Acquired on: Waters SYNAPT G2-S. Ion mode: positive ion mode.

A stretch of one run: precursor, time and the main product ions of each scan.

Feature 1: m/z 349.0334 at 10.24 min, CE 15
mz,intensity
184.8909,60
224.0144,60
249.1720,60
311.1293,100
327.8406,72
338.8272,80

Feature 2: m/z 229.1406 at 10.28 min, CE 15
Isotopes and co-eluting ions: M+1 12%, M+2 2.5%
mz,intensity
111.0485,38
131.8959,41
144.0562,33
144.9941,41
147.0938,47
173.7839,34
177.0624,32
194.1907,34
201.0268,70
204.0639,30
204.9793,30
206.1592,32
209.2522,41
229.1393,100

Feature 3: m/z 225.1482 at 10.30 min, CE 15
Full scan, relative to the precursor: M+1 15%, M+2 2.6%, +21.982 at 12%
mz,intensity
105.0709,13
109.0651,9
109.1028,11
119.0473,7
121.1032,8
121.8802,11
129.0708,6
134.0984,6
151.1478,8
153.0874,11
177.0898,12
184.0745,6
210.1282,15
225.1474,100

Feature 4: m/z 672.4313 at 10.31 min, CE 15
mz,intensity
158.9627,11
166.7978,9
184.8864,8
188.8003,8
290.1009,10
338.8062,9
354.8918,8
401.9824,9
468.4489,10
486.1386,8
487.2645,8
545.5556,22
664.4982,8
672.4308,100

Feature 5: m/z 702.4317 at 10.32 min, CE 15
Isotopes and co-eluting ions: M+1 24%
mz,intensity
112.8956,61
145.9326,66
160.1448,46
255.0083,56
305.1130,100
312.0851,66
346.9706,56
353.2469,66
373.1712,49
373.2717,66
435.1089,49
467.8722,83
522.8210,73
618.3788,83

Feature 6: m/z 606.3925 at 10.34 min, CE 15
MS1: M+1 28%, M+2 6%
mz,intensity
168.1951,9
219.8138,6
221.0840,6
252.9159,6
257.7437,7
343.0241,9
366.7943,7
407.6533,6
485.9650,6
511.7909,6
566.7399,8
570.1091,7
601.5085,6
606.3911,100

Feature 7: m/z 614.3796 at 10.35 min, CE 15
mz,intensity
189.2160,38
238.2307,30
284.9336,32
406.2537,45
430.0015,50
497.7967,29
512.2015,55
514.5851,35
545.6081,42
549.8931,40
554.5236,38
593.8210,39
614.3749,72
614.3883,100

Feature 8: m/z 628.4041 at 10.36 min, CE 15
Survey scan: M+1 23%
mz,intensity
169.8061,47
191.0876,41
303.9232,80
378.8072,44
441.4473,44
450.4373,66
470.2721,46
480.9842,73
510.9664,73
583.9794,100
589.3083,51
590.7647,58
609.6221,46
628.4072,66

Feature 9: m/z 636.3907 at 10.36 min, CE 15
mz,intensity
214.8439,68
280.0148,71
284.8495,61
299.0053,68
316.1212,64
338.1114,84
380.3934,74
392.1303,97
413.1468,65
431.6809,90
463.8452,100
549.0121,77
577.1028,74
598.0391,94

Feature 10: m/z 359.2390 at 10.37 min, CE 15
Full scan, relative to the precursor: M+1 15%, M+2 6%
mz,intensity
107.8808,39
155.9941,43
257.0962,26
306.9521,24
321.1340,22
326.9613,20
359.2395,100

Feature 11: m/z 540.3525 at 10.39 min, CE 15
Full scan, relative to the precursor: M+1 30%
mz,intensity
184.8163,10
263.8390,10
268.7816,13
311.0782,25
365.4276,14
399.0415,11
435.9907,11
439.1212,10
465.0926,12
471.1018,11
475.3777,12
494.3795,9
536.7397,10
540.3530,100

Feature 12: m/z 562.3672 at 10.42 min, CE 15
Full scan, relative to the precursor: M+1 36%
mz,intensity
101.0821,98
106.9482,89
193.9910,39
232.8913,43
263.9750,70
390.1981,32
421.4859,34
493.3596,100
522.7511,34
527.1452,55
538.9719,52

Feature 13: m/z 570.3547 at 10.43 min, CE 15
mz,intensity
106.9521,49
195.9972,58
203.8561,100
232.8108,45
239.9984,42
282.1271,73
335.9809,50
432.4016,38
522.1549,43
541.3770,48

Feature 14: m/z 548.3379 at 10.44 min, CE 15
mz,intensity
156.9636,61
164.9163,48
200.8632,45
235.0704,100
305.0953,64
352.8731,45
429.1242,45
461.3665,48
481.2727,76
503.3092,64

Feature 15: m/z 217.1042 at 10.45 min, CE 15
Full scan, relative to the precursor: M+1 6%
mz,intensity
119.0689,46
123.0438,56
136.0240,60
149.0599,35
159.0904,100
171.1187,53
173.0866,46
177.0943,84
191.1525,28

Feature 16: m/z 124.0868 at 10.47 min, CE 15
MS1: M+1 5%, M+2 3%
mz,intensity
103.0410,75
106.1177,100
114.8833,92
122.0742,92
124.0839,96

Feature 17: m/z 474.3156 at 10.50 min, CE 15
mz,intensity
156.9893,35
193.7859,98
311.0783,51
331.2109,42
337.7902,84
352.1353,35
366.0181,42
377.2268,77
384.9400,44
431.3432,100
433.2197,74
436.2406,44
437.1870,60

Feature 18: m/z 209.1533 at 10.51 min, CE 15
mz,intensity
109.0641,30
137.0600,52
137.0964,39
147.1145,41
158.0773,50
165.1254,30
169.0551,57
193.1215,30
194.1269,47
197.0918,22
209.1569,100

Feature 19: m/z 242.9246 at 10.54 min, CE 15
mz,intensity
124.0858,66
131.0738,46
149.1372,69
153.0364,54
155.0010,38
162.1033,41
169.0892,51
173.0540,41
174.0444,46
174.9943,100
187.1055,77
227.7894,67
230.1971,46
239.0006,77

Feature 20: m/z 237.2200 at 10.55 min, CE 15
mz,intensity
103.0144,63
123.1162,92
145.0493,50
171.1035,97
196.0995,100
200.1998,47
229.1933,55

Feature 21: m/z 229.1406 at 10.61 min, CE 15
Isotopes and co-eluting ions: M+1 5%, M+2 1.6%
mz,intensity
109.0752,25
113.0308,14
121.8508,12
143.0016,19
151.0380,14
151.0427,12
162.1507,12
166.1042,23
171.1072,17
171.9948,15
175.0862,24
202.8115,21
209.1155,28
229.1408,100

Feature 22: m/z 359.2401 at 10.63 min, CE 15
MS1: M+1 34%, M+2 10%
mz,intensity
136.0188,8
159.1678,7
189.7794,15
192.0760,10
193.9859,13
200.8620,7
217.9786,11
250.1527,12
286.0835,6
301.2411,11
314.8106,9
359.2374,100

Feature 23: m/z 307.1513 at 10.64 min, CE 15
mz,intensity
108.0443,65
108.0670,18
127.0469,18
127.0512,16
154.0612,36
156.0103,28
156.0777,100
210.0877,12
215.7498,18
218.0204,15
225.1450,13
230.0777,13
245.1053,42
307.1495,31

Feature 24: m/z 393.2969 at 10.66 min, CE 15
mz,intensity
140.9567,40
156.1841,45
161.9090,59
181.8678,47
191.9072,49
240.2366,100
250.8064,60
337.0916,55
366.9291,45
372.4529,55
374.4155,56
376.9739,73
390.4187,53
393.2948,44

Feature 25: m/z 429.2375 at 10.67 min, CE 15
mz,intensity
141.1644,49
179.2289,44
187.1967,67
224.0838,36
267.8597,51
270.0416,35
271.8945,54
281.1039,49
290.8049,51
328.8239,40
332.3271,63
349.0226,100
350.8217,60
418.1468,41

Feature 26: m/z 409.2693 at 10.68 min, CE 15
mz,intensity
104.1099,47
144.9784,76
211.2011,100
213.0760,47
277.2689,44
279.9508,76
330.8401,59
331.9909,59
332.7358,71
350.8331,44
366.9726,62
367.1959,76
367.2143,56
367.2285,47

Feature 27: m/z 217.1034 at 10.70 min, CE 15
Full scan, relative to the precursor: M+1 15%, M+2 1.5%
mz,intensity
113.9868,40
121.0661,62
123.8666,40
131.0474,33
143.0402,44
143.0721,31
158.1114,83
160.1117,35
163.1106,31
177.0942,77
188.1143,100

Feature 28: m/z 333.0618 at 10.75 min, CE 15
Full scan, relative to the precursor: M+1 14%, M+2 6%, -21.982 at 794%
mz,intensity
127.8980,38
163.1004,100
176.0452,49
180.1734,40
191.9314,62
237.1391,32
302.0173,51
302.3402,79
303.1160,62
303.9609,43
311.1825,30
313.6644,30
326.2805,38
328.9000,57

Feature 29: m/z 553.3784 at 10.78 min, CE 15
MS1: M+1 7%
mz,intensity
106.9498,11
171.0643,16
223.0009,12
227.2520,53
293.1719,20
300.3559,18
330.7576,17
349.8947,11
382.7936,25
385.1585,13
425.2874,12
499.0021,11
534.6480,15
553.3777,100

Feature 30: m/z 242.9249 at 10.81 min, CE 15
mz,intensity
115.0460,73
115.1180,54
116.0631,61
121.0763,68
149.0247,51
152.9529,41
173.8930,39
203.2262,66
208.1945,100
217.1759,41
230.0910,73
237.7879,41
